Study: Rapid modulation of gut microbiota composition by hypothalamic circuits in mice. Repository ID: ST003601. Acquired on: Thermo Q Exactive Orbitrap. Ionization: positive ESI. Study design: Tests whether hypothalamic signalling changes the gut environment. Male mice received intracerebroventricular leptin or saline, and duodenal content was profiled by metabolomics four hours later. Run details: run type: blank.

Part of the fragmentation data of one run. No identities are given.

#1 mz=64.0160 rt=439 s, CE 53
strong (>30%): 51.6260 60.2985 64.0184

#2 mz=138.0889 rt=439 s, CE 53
strong (>30%): 138.0916
medium (5-30%): 55.2764 55.9192 64.1506 72.5536 77.4437 85.7982 95.6974 101.0350 110.5999 113.5034

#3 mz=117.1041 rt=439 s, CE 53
strong (>30%): 58.0655 59.0689
medium (5-30%): 100.0839
weak (<5%): 72.0446 92.0046

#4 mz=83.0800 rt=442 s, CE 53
strong (>30%): 83.0607

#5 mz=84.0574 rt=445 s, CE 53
strong (>30%): 53.0025 56.0497 67.0232 71.9037 74.0963

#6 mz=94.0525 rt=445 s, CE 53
strong (>30%): 52.0186 55.2707 91.6983 94.0523

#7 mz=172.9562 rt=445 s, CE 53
strong (>30%): 51.0773 72.9486 90.9028 135.1758

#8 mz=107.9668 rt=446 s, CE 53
strong (>30%): 83.2054 90.7430 91.3956

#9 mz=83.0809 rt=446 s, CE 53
strong (>30%): 53.9167 54.9145 66.9426

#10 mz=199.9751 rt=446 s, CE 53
strong (>30%): 58.0548 64.0625 78.0737 83.9225 92.0036 162.1320

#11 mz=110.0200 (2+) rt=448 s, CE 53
strong (>30%): 69.0449 76.4564 165.6669
medium (5-30%): 51.0559 69.8916

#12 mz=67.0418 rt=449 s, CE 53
strong (>30%): 58.9824

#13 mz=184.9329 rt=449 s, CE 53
strong (>30%): 69.6191 71.2724 71.7687 140.0362 161.0235

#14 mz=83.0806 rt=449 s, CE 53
strong (>30%): 56.2313 56.5053 65.4947 73.6030

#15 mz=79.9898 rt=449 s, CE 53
strong (>30%): 51.1948 53.0026 53.0220 54.4847

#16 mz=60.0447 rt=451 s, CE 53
strong (>30%): 60.0447
weak (<5%): 56.1414

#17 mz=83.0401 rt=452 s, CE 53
strong (>30%): 57.0527 62.4350 64.1921 66.4891 74.0966

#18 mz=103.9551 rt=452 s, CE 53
strong (>30%): 60.0810 92.0012
medium (5-30%): 58.0654 70.9316

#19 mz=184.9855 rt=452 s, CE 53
strong (>30%): 52.1354 53.5282 60.4720 64.0581 69.9152 126.2741 140.9964

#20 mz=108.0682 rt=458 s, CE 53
strong (>30%): 65.4237 67.0419 75.5590 78.3906 80.9329 84.4379

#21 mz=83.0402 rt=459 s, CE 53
strong (>30%): 50.6849 60.9350 62.9092

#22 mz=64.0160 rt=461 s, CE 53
strong (>30%): 52.0142 55.6704 61.2876 64.0185

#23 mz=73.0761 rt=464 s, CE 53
strong (>30%): 56.0499 73.0762

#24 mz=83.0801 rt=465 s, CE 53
strong (>30%): 53.0678 60.6566

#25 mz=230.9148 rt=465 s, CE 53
strong (>30%): 70.0331 92.0008 92.0063 102.0888 105.1055

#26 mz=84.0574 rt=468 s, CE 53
strong (>30%): 55.0604 56.0497

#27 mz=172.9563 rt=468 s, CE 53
strong (>30%): 72.0810 84.0259 114.9265

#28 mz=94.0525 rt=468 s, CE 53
strong (>30%): 52.0185 54.6348 55.4448 71.6091 73.6030 92.0049 94.0527
medium (5-30%): 58.6220

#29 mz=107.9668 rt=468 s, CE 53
strong (>30%): 52.0270 52.1984 64.4536 69.3459

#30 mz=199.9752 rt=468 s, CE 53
strong (>30%): 50.7070 54.5838 63.6027 65.4741 65.8517 67.5129 76.4873 80.9489 92.0032 121.3298 123.7288 175.9796 182.7449

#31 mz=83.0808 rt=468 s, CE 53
strong (>30%): 63.0188 64.9350

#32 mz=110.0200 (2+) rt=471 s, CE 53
strong (>30%): 56.0975 69.0451 73.0916 83.9086 97.4980 122.2756 174.9474
medium (5-30%): 60.1393

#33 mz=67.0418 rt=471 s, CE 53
strong (>30%): 50.3863 51.7736 54.2373 63.4495 67.0417

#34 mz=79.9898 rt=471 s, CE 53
strong (>30%): 51.8725 53.0222

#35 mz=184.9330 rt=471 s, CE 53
strong (>30%): 82.0319 153.0721

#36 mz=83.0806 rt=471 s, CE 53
strong (>30%): 52.7496 58.1650 59.1830 60.8774 74.2845 78.2477 78.4635

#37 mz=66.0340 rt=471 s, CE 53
strong (>30%): 66.0341

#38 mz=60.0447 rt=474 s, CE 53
strong (>30%): 60.0447
weak (<5%): 51.2019

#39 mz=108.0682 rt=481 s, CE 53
strong (>30%): 59.4604 65.8459 66.0930 74.2160 76.4199 86.8506 92.0034

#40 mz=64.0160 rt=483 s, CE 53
strong (>30%): 64.0184
medium (5-30%): 53.6684

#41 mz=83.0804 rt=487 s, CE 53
strong (>30%): 50.1665 61.7449 66.3535 73.6022

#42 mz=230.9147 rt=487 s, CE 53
strong (>30%): 50.4135 53.1218 66.2951 134.4690

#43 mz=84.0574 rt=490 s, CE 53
strong (>30%): 53.0027 56.0498 79.0537 84.0560

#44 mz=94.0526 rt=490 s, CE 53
strong (>30%): 52.0186 53.0262 66.0341 67.0418 92.0027 94.0527

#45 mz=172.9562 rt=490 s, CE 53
strong (>30%): 62.3292 66.7423 67.6978 88.4726 104.8264

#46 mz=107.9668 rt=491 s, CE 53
strong (>30%): 62.3301 90.7763

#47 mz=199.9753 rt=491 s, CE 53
strong (>30%): 52.5753 60.0210 60.4204 77.2822 84.2610 98.3113

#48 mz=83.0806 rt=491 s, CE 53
strong (>30%): 58.6043 58.7945 59.9745 74.0972

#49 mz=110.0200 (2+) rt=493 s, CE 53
strong (>30%): 62.4541 65.8599 68.3895 69.0448 124.6159 127.5557 131.3447 131.7226 160.6460 164.3444 172.8879

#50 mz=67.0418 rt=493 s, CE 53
strong (>30%): 51.0313

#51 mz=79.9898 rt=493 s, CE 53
strong (>30%): 75.9839

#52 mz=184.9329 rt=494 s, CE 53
strong (>30%): 50.2195 60.2160 63.1715 86.6889 92.0036 98.6289 110.1688

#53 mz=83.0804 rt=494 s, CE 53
strong (>30%): 53.1841 54.2489 58.5641 66.1669

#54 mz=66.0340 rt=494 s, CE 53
strong (>30%): 66.0341
weak (<5%): 63.7187

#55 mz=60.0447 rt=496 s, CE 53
strong (>30%): 60.0447
weak (<5%): 53.0027

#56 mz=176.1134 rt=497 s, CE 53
strong (>30%): 111.0812 129.1048
medium (5-30%): 98.0778 101.0694
weak (<5%): 57.0524 85.0745 100.0934 114.0725 140.0792 176.1137

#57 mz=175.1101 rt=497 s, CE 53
strong (>30%): 110.0779 128.1013
medium (5-30%): 97.0748 99.0903 100.0659 111.0816 129.1051
weak (<5%): 84.0713 85.0747 92.0048 101.0698 113.0696 139.0766 151.1048 175.1111

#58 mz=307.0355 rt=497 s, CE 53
strong (>30%): 111.0812 129.1047 266.0092
medium (5-30%): 57.0523 90.9034 98.0778 100.0940 101.0695 152.9372 219.0026 307.0365

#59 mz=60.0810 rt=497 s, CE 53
strong (>30%): 60.0811
weak (<5%): 53.0027

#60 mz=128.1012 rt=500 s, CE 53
strong (>30%): 110.0778 128.1012
medium (5-30%): 97.0746 99.0900 100.0661 101.0692 110.0615
weak (<5%): 56.0490 57.0524 58.9586 82.0554 98.0778 111.0649 111.0811

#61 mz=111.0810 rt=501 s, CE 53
strong (>30%): 101.0694 111.0812
medium (5-30%): 55.0367 57.0524 62.0701 70.0655 72.9610

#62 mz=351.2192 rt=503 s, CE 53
strong (>30%): 111.0812 129.1048 176.1137
medium (5-30%): 85.0748 98.0775 100.0935 101.0694
weak (<5%): 55.0367 57.0524 114.0730

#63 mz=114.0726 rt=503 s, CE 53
strong (>30%): 72.0808 85.0746 92.0041 105.1328
